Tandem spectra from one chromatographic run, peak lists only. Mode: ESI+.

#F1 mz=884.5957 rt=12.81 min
BEGIN PEAKS
	87.0438: 10
	89.0610: 13
	119.0875: 7
	133.0880: 11
	149.0980: 11
	184.8945: 6
	230.1173: 5
	233.1910: 21
	246.0958: 5
	299.1962: 8
	328.7962: 5
	331.1675: 5
	332.1746: 6
	383.9554: 5
	421.2187: 6
	507.2802: 5
	582.3330: 7
	669.4220: 5
	713.4494: 46
	713.5292: 6
	714.4513: 23
	715.4653: 11
	757.4590: 7
	758.4862: 11
	795.3398: 5
	867.5468: 5
	880.6143: 5
	884.5921: 100
END PEAKS

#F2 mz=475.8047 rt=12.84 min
BEGIN PEAKS
	89.0590: 13
	177.1125: 19
	230.1526: 9
	232.1255: 10
	254.1483: 11
	265.1596: 11
	277.2165: 22
	407.2052: 11
	408.7519: 28
	409.7580: 11
	411.2333: 26
	411.7399: 21
	412.2351: 11
	431.7776: 14
	432.2726: 12
	445.2709: 11
	449.2856: 47
	450.2896: 17
	451.3098: 15
	453.7982: 19
	454.2895: 17
	456.2666: 29
	464.8141: 35
	467.2916: 45
	467.7971: 46
	468.3004: 13
	473.3245: 26
	475.8016: 100
END PEAKS

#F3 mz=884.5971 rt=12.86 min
BEGIN PEAKS
	87.0487: 6
	89.0610: 22
	121.0669: 11
	122.0654: 5
	147.0819: 13
	165.0924: 10
	168.8687: 6
	177.1165: 15
	183.1039: 6
	207.8670: 6
	233.1947: 16
	277.2142: 15
	278.2297: 6
	436.2243: 6
	463.2493: 8
	522.6910: 6
	550.9774: 6
	581.3640: 6
	683.3721: 6
	712.9003: 6
	713.4482: 100
	714.4410: 23
	715.4330: 7
	715.4623: 7
	757.4644: 15
	850.6442: 6
	868.5695: 7
	884.5920: 94
END PEAKS

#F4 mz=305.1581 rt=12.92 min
BEGIN PEAKS
	303.1055: 4
	303.1413: 4
	303.1671: 5
	305.1574: 100
END PEAKS

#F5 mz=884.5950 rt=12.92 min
BEGIN PEAKS
	87.0375: 5
	89.0604: 18
	123.0781: 6
	133.0837: 17
	147.0794: 7
	162.9068: 5
	171.0646: 7
	175.1072: 8
	176.0716: 6
	177.1087: 9
	190.8972: 6
	233.1884: 32
	277.2194: 13
	293.0640: 6
	311.2953: 8
	348.1793: 5
	419.2202: 6
	463.2567: 5
	464.0317: 5
	546.7275: 6
	550.7014: 7
	713.4482: 65
	714.4429: 32
	715.4449: 9
	715.4725: 9
	867.5864: 7
	882.6026: 6
	884.5933: 100
END PEAKS

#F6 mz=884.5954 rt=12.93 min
BEGIN PEAKS
	87.0471: 10
	89.0582: 18
	121.0622: 7
	122.0724: 6
	131.0723: 5
	133.0867: 18
	147.0783: 7
	159.1177: 8
	173.0868: 6
	177.1095: 9
	178.1203: 5
	191.1083: 5
	231.1655: 5
	233.1918: 10
	234.1948: 14
	247.2053: 5
	277.2192: 13
	278.2135: 5
	353.2371: 5
	449.2523: 6
	479.2387: 7
	552.2916: 6
	625.3757: 6
	713.4398: 64
	713.4983: 6
	714.4506: 26
	867.5645: 6
	884.5941: 100
END PEAKS

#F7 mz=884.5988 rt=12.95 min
BEGIN PEAKS
	112.0585: 4
	113.1361: 5
	121.0644: 7
	133.0857: 10
	134.0893: 4
	147.0829: 6
	149.1117: 5
	150.0681: 8
	164.9870: 4
	165.0889: 8
	167.1090: 4
	202.0804: 4
	208.9182: 5
	233.1936: 29
	235.0123: 6
	311.1194: 4
	581.3843: 8
	625.4020: 5
	639.3496: 4
	713.4509: 51
	713.5363: 6
	714.4417: 23
	715.4388: 10
	722.3593: 4
	757.4699: 7
	868.5656: 5
	881.6185: 5
	884.5896: 100
END PEAKS

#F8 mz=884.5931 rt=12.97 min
BEGIN PEAKS
	87.0464: 6
	118.0762: 8
	121.0616: 11
	133.0858: 14
	135.0812: 8
	148.9402: 9
	149.1047: 6
	177.1134: 6
	211.1354: 6
	215.1071: 9
	228.1139: 6
	233.1892: 6
	259.2102: 6
	277.2114: 16
	302.1689: 6
	463.2563: 5
	479.2440: 8
	525.2277: 6
	574.0903: 10
	670.4383: 7
	713.4444: 100
	714.4536: 25
	715.4405: 10
	738.5068: 6
	840.9305: 5
	867.5621: 8
	868.5684: 9
	884.5931: 100
END PEAKS

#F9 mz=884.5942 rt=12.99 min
BEGIN PEAKS
	89.0586: 38
	91.0590: 6
	133.0871: 30
	147.0794: 12
	149.0979: 5
	177.1101: 9
	177.1326: 12
	191.1057: 7
	193.1004: 6
	218.1235: 6
	233.1898: 21
	277.2189: 29
	278.2164: 5
	322.2487: 5
	519.2608: 6
	540.3389: 6
	567.2745: 6
	611.3434: 5
	645.7438: 7
	677.1326: 5
	713.4432: 100
	714.4447: 52
	715.4494: 8
	757.4351: 9
	758.4807: 6
	801.4979: 6
	867.5424: 12
	884.5936: 93
END PEAKS

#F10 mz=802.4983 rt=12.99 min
BEGIN PEAKS
	185.0813: 2
	185.8882: 2
	186.0532: 2
	202.0828: 3
	215.0884: 3
	234.1978: 2
	271.1508: 2
	279.1602: 3
	281.0519: 2
	287.1408: 3
	331.1733: 3
	375.1977: 4
	391.1862: 3
	405.2508: 2
	440.3298: 2
	463.2469: 3
	465.2051: 2
	497.0502: 3
	595.3454: 2
	669.4184: 2
	715.5486: 2
	755.4747: 2
	781.5571: 3
	798.5441: 11
	799.4910: 2
	799.5583: 5
	800.5828: 2
	802.4987: 100
END PEAKS

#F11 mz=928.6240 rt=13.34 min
BEGIN PEAKS
	89.0633: 12
	121.0649: 16
	122.0690: 10
	131.0752: 15
	133.0863: 15
	147.0764: 11
	177.1054: 16
	233.1840: 16
	234.1949: 15
	260.2153: 9
	277.2183: 15
	285.2050: 10
	287.1493: 8
	303.1484: 11
	315.1763: 10
	340.2383: 9
	537.3609: 8
	581.3691: 11
	618.9743: 8
	757.4703: 100
	758.4375: 13
	758.4799: 60
	760.4944: 9
	801.4991: 15
	911.5613: 13
	911.5973: 15
	924.0172: 15
	928.6226: 65
END PEAKS

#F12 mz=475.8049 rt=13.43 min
BEGIN PEAKS
	87.0467: 36
	89.0589: 85
	121.0674: 24
	131.0654: 34
	133.0930: 31
	134.0888: 29
	144.0796: 28
	175.0993: 24
	197.9731: 24
	233.1905: 24
	252.1687: 24
	276.1609: 26
	362.2092: 24
	363.1732: 58
	370.7360: 27
	393.2044: 28
	409.2456: 91
	409.2766: 34
	433.1142: 28
	439.2592: 36
	443.5241: 26
	451.2323: 32
	464.8200: 100
	468.3165: 30
	469.3966: 29
	472.8273: 31
	473.3351: 41
	475.8063: 75
END PEAKS

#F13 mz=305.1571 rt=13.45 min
BEGIN PEAKS
	113.0587: 4
	118.9739: 4
	303.1357: 5
	305.1562: 100
END PEAKS

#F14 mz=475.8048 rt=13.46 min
BEGIN PEAKS
	87.0408: 26
	89.0596: 65
	121.0627: 24
	133.0984: 26
	138.8929: 21
	140.8944: 28
	149.1066: 21
	166.0929: 25
	200.9581: 28
	211.1263: 20
	215.0979: 33
	232.1233: 27
	239.0960: 25
	247.1363: 35
	312.9011: 27
	363.1679: 34
	409.2419: 27
	409.2949: 22
	410.7049: 21
	411.2267: 55
	439.2739: 21
	459.2678: 83
	460.2801: 22
	467.2965: 100
	473.3383: 34
	473.8434: 23
	474.2776: 28
	475.8016: 27
END PEAKS

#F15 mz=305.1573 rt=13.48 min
BEGIN PEAKS
	303.1404: 16
	305.1563: 100
END PEAKS

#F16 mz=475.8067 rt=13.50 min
BEGIN PEAKS
	89.0595: 14
	121.0688: 7
	133.0845: 27
	150.9321: 6
	221.1377: 9
	233.1922: 9
	277.2176: 14
	282.1868: 7
	321.2485: 11
	359.1847: 7
	400.2491: 9
	403.2259: 7
	408.7520: 35
	411.2289: 41
	428.2961: 7
	449.2949: 16
	450.2903: 12
	451.2360: 7
	459.2768: 18
	460.2859: 10
	461.2792: 8
	464.8206: 14
	465.8279: 7
	467.2896: 33
	467.7930: 25
	473.3249: 28
	474.2932: 12
	475.8062: 100
END PEAKS

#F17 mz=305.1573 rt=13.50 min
BEGIN PEAKS
	113.0701: 4
	303.1427: 12
	305.1566: 100
END PEAKS

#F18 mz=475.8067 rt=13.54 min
BEGIN PEAKS
	121.0671: 24
	133.0839: 46
	165.0947: 24
	166.0972: 37
	177.1124: 26
	184.8825: 24
	189.1109: 41
	200.9738: 24
	210.1175: 28
	254.1527: 41
	259.8952: 25
	270.1403: 28
	275.2083: 38
	276.1518: 26
	345.1835: 31
	355.2134: 35
	366.2651: 34
	407.2034: 30
	409.2592: 24
	411.0928: 25
	411.2475: 66
	459.2788: 63
	460.2824: 37
	467.2895: 100
	467.7857: 53
	468.2976: 28
	473.2002: 35
	473.3210: 28
END PEAKS

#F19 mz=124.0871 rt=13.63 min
BEGIN PEAKS
	123.0975: 16
	123.8636: 6
	123.9660: 13
	124.0886: 100
END PEAKS

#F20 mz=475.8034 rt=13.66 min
BEGIN PEAKS
	89.0588: 100
	121.0608: 27
	129.0721: 32
	133.0860: 62
	199.1272: 29
	210.1198: 41
	230.1568: 28
	233.1888: 31
	259.1815: 39
	262.0946: 32
	276.1561: 28
	277.2126: 34
	348.2211: 36
	359.2135: 34
	367.1892: 28
	407.1931: 31
	408.7450: 99
	411.1639: 32
	411.2245: 82
	411.7314: 32
	420.2144: 30
	459.2744: 64
	465.3214: 37
	466.2506: 28
	467.2875: 69
	473.2795: 29
	473.3320: 67
	475.8036: 69
END PEAKS

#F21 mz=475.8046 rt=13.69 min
BEGIN PEAKS
	89.0595: 22
	133.0871: 65
	148.0853: 20
	171.0625: 28
	177.1161: 21
	216.9139: 25
	221.1420: 35
	232.1317: 23
	241.1104: 33
	246.0881: 21
	265.1770: 23
	279.1562: 20
	282.1882: 29
	310.0341: 22
	315.1889: 33
	320.1909: 37
	348.2261: 24
	363.1852: 26
	403.2357: 27
	409.2436: 29
	415.2241: 23
	415.2587: 22
	461.2848: 21
	464.8136: 41
	465.3141: 45
	467.2907: 100
	467.7867: 71
	473.3221: 36
END PEAKS

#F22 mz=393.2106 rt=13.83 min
BEGIN PEAKS
	90.9706: 4
	158.9715: 12
	190.9088: 4
	344.0279: 7
	373.2084: 6
	374.2362: 5
	391.1768: 4
	391.2444: 8
	393.2112: 100
END PEAKS

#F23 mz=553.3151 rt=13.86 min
BEGIN PEAKS
	89.0598: 6
	133.0844: 4
	163.0018: 3
	184.8887: 3
	214.9683: 2
	216.9278: 3
	216.9574: 4
	251.1682: 4
	279.0751: 3
	298.3503: 5
	431.2866: 2
	493.3320: 2
	521.3104: 3
	522.5157: 4
	550.4967: 2
	550.6276: 13
	550.6860: 3
	551.3198: 29
	551.6111: 5
	553.3187: 100
END PEAKS

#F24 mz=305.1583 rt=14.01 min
BEGIN PEAKS
	182.8540: 6
	208.1722: 4
	303.0935: 3
	303.1377: 16
	305.1593: 100
END PEAKS

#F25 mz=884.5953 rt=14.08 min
BEGIN PEAKS
	89.0591: 22
	121.0617: 5
	133.0869: 8
	134.0936: 5
	147.0766: 10
	173.0992: 5
	233.1910: 20
	234.1886: 6
	253.1820: 5
	259.2117: 5
	277.2201: 25
	283.1751: 5
	303.2361: 7
	317.8848: 6
	365.2879: 5
	555.3085: 5
	581.3680: 5
	611.3432: 6
	612.3507: 6
	625.3899: 5
	658.3873: 5
	713.4492: 33
	713.5065: 9
	714.4487: 17
	715.4343: 5
	757.4683: 11
	867.5577: 10
	884.5973: 100
END PEAKS

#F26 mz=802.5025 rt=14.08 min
BEGIN PEAKS
	170.0842: 2
	171.0638: 3
	185.0823: 3
	199.0956: 5
	204.9855: 2
	218.0739: 2
	232.0931: 4
	233.1871: 4
	243.1258: 4
	287.1469: 5
	301.1719: 3
	311.3216: 2
	345.1952: 2
	391.1839: 3
	435.2184: 5
	463.2769: 2
	464.2534: 3
	481.2373: 2
	523.2772: 2
	567.3012: 3
	581.3578: 2
	669.4122: 8
	714.4431: 2
	729.4041: 4
	781.5137: 2
	798.5557: 5
	799.5435: 2
	802.5009: 100
END PEAKS

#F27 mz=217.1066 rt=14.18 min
BEGIN PEAKS
	80.9465: 19
	128.0611: 9
	174.1648: 3
	201.1024: 4
	217.1050: 100
END PEAKS

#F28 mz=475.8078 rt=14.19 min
BEGIN PEAKS
	89.0577: 33
	117.0892: 23
	122.0638: 20
	133.0871: 100
	166.0898: 18
	188.1059: 39
	209.1199: 21
	219.1299: 18
	233.1978: 19
	254.1387: 40
	270.1430: 23
	279.2219: 20
	291.8848: 19
	299.1990: 19
	326.2038: 18
	345.1950: 19
	411.2270: 43
	452.2672: 22
	457.3146: 27
	464.2726: 18
	464.7966: 22
	465.3086: 23
	465.8135: 19
	467.2612: 20
	467.2902: 46
	467.8170: 29
	473.3316: 30
	473.3593: 24
END PEAKS

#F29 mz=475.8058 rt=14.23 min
BEGIN PEAKS
	80.9452: 46
	89.0630: 71
	113.1317: 34
	122.0686: 32
	133.0848: 78
	226.9487: 44
	254.1419: 40
	271.1519: 44
	282.1805: 38
	292.1639: 47
	296.6987: 47
	311.1265: 37
	348.2253: 63
	349.1850: 38
	359.2131: 46
	408.7524: 38
	411.0545: 37
	411.1559: 41
	411.2259: 100
	411.7307: 72
	456.3428: 54
	464.8212: 54
	465.3169: 47
	465.8278: 47
	466.2336: 34
	467.2919: 78
	474.1254: 46
	475.8043: 85
END PEAKS

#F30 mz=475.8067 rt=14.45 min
BEGIN PEAKS
	80.9332: 35
	87.0461: 78
	89.0589: 71
	125.0222: 34
	131.0666: 36
	133.0886: 90
	144.0764: 33
	166.0898: 31
	175.0320: 31
	209.0966: 29
	210.1178: 58
	216.9247: 31
	238.1906: 50
	239.1414: 55
	254.1400: 52
	277.2189: 61
	283.1515: 34
	367.7670: 30
	401.7584: 33
	407.2158: 41
	409.2544: 65
	411.2294: 100
	411.7658: 44
	437.2504: 35
	459.2793: 33
	464.8236: 34
	465.3106: 65
	467.2940: 45
END PEAKS

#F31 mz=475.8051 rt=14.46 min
BEGIN PEAKS
	89.0589: 100
	118.9694: 37
	133.0860: 63
	151.0990: 29
	210.1186: 31
	222.1395: 34
	243.1558: 39
	246.1062: 28
	273.1734: 34
	277.2218: 71
	303.2400: 31
	304.1923: 29
	305.1643: 32
	316.1832: 29
	346.9929: 36
	370.2448: 30
	411.7168: 29
	459.2615: 36
	463.3100: 34
	464.8154: 38
	465.3132: 29
	465.3513: 36
	467.2931: 35
	467.3282: 41
	467.8014: 34
	473.3369: 29
	474.2812: 29
	475.8069: 93
END PEAKS

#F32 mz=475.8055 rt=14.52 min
BEGIN PEAKS
	89.0615: 25
	113.1123: 19
	113.1311: 21
	133.0867: 43
	177.1104: 18
	200.0955: 19
	200.9455: 18
	210.1213: 24
	221.1373: 19
	230.1527: 21
	233.1995: 21
	277.2130: 30
	289.6867: 33
	353.6875: 19
	405.2472: 17
	407.2194: 21
	408.7733: 30
	411.2232: 30
	411.7281: 18
	412.0268: 22
	427.3099: 17
	451.2321: 27
	465.3288: 23
	465.8253: 28
	467.2937: 100
	468.7779: 17
	474.2940: 28
	475.8000: 72
END PEAKS

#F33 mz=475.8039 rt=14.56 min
BEGIN PEAKS
	89.0525: 29
	107.0706: 30
	133.0859: 73
	139.0676: 22
	155.1060: 25
	177.1186: 21
	216.9313: 28
	233.1926: 67
	239.1537: 23
	243.1564: 29
	255.1687: 23
	263.1464: 25
	271.1469: 24
	277.2174: 36
	298.1635: 47
	304.6949: 22
	305.2459: 27
	342.2029: 24
	407.2125: 44
	408.7485: 58
	409.2509: 30
	411.2311: 100
	412.2302: 23
	445.7881: 22
	464.8110: 34
	467.2920: 82
	467.7895: 42
	475.8067: 88
END PEAKS

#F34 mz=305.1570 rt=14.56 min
BEGIN PEAKS
	186.0200: 2
	208.1369: 6
	212.2410: 5
	244.1584: 5
	303.1435: 10
	305.1581: 100
END PEAKS

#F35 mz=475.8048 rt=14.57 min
BEGIN PEAKS
	89.0597: 33
	121.0654: 52
	124.0813: 25
	133.0870: 57
	150.0691: 45
	165.0879: 42
	171.0631: 34
	177.1127: 34
	177.1339: 23
	221.1419: 28
	232.1341: 46
	244.1214: 27
	254.1440: 59
	278.2372: 23
	293.2032: 21
	305.1486: 21
	321.2386: 47
	328.2052: 22
	411.2206: 100
	456.2902: 22
	464.8138: 92
	465.8218: 41
	465.9740: 27
	467.3033: 36
	467.7921: 65
	468.7918: 20
	472.7447: 24
	473.3278: 23
END PEAKS

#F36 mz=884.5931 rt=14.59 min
BEGIN PEAKS
	87.0458: 9
	89.0612: 15
	131.0717: 5
	133.0866: 15
	147.0775: 5
	149.1378: 4
	158.9622: 7
	163.1154: 4
	177.1200: 4
	193.1236: 7
	200.9513: 7
	216.9208: 5
	221.1405: 6
	226.9542: 6
	233.1922: 28
	234.1961: 6
	242.8561: 4
	251.1226: 4
	255.1582: 4
	277.2192: 13
	278.2174: 6
	283.1097: 5
	335.2347: 4
	611.4952: 4
	665.3246: 4
	815.5194: 5
	868.5836: 5
	884.5934: 100
END PEAKS

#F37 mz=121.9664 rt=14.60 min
BEGIN PEAKS
	121.9435: 4
	121.9660: 100
	122.0971: 13
END PEAKS

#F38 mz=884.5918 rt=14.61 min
BEGIN PEAKS
	89.0594: 15
	121.0653: 9
	133.0843: 11
	135.1230: 4
	137.0206: 4
	147.0901: 5
	149.1027: 7
	158.9615: 4
	163.1101: 10
	165.0903: 7
	174.9442: 4
	175.0944: 9
	177.1150: 7
	199.0937: 5
	233.1922: 22
	234.1879: 6
	246.1044: 4
	272.9440: 4
	277.2170: 19
	353.2013: 4
	378.8995: 5
	424.8585: 4
	639.3397: 4
	832.9595: 5
	867.5013: 5
	867.5706: 10
	868.5353: 5
	884.5959: 100
END PEAKS

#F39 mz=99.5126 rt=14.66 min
BEGIN PEAKS
	83.9958: 21
	88.0041: 39
	89.0010: 16
	89.0588: 16
	89.9506: 20
	97.0095: 100
	98.0065: 19
END PEAKS

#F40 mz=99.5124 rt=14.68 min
BEGIN PEAKS
	94.9428: 5
	96.0058: 6
	97.0088: 100
	99.5130: 51
END PEAKS

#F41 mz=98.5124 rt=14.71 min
BEGIN PEAKS
	79.0001: 12
	86.0064: 20
	87.0042: 100
	88.0055: 13
	95.0112: 10
	96.0104: 60
	97.0098: 54
END PEAKS

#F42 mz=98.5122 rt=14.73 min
BEGIN PEAKS
	79.0026: 14
	86.0075: 7
	87.0037: 100
	88.0048: 22
	90.9466: 17
	96.0098: 71
	97.0114: 10
END PEAKS

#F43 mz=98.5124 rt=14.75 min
BEGIN PEAKS
	87.0037: 89
	88.0071: 5
	88.0230: 9
	90.0061: 7
	95.0121: 8
	96.0086: 100
	97.0103: 6
END PEAKS

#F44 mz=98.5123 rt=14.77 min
BEGIN PEAKS
	78.0000: 10
	87.0048: 100
	89.0089: 9
	95.0105: 11
	96.0100: 74
	97.0094: 41
END PEAKS

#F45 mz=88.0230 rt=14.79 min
BEGIN PEAKS
	77.9862: 35
	83.0154: 100
	86.0065: 81
END PEAKS

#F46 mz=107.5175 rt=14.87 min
BEGIN PEAKS
	87.0054: 100
	88.9321: 100
	93.0217: 77
	95.0094: 93
	97.9497: 71
	98.9456: 39
	104.0187: 68
END PEAKS

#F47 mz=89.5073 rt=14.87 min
BEGIN PEAKS
	78.0011: 10
	86.0076: 9
	87.0039: 100
END PEAKS

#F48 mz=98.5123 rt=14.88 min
BEGIN PEAKS
	86.0070: 17
	87.0042: 83
	90.9447: 8
	95.0123: 4
	95.0638: 4
	96.0094: 100
END PEAKS

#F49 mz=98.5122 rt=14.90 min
BEGIN PEAKS
	77.9983: 7
	86.0055: 10
	87.0041: 100
	90.9462: 9
	96.0102: 50
	97.0088: 6
END PEAKS

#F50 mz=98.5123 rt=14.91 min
BEGIN PEAKS
	77.9981: 6
	87.0035: 70
	88.0050: 4
	90.9486: 5
	95.0105: 9
	96.0098: 100
END PEAKS

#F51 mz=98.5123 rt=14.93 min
BEGIN PEAKS
	77.9995: 14
	80.9407: 4
	86.0036: 15
	87.0038: 94
	89.9870: 5
	90.9467: 7
	96.0094: 100
	96.0787: 9
	97.0105: 12
END PEAKS

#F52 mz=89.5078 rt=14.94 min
BEGIN PEAKS
	87.0044: 100
	87.1134: 5
END PEAKS

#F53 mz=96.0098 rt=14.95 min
BEGIN PEAKS
	77.0101: 4
	77.9992: 9
	86.0063: 9
	87.0043: 100
	90.9465: 8
	96.0099: 36
END PEAKS

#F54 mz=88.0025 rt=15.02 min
BEGIN PEAKS
	78.0008: 58
	79.0190: 90
	83.9970: 78
	88.0040: 100
END PEAKS

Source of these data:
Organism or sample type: Citrus sinensis
MS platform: maXis 4G
Study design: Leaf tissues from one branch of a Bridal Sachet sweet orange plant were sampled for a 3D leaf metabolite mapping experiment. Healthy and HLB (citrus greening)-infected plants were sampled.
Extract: ethanol (100%)
Material: leaf
Study: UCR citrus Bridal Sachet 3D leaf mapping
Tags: citrus, orange, HLB, greening, leaf
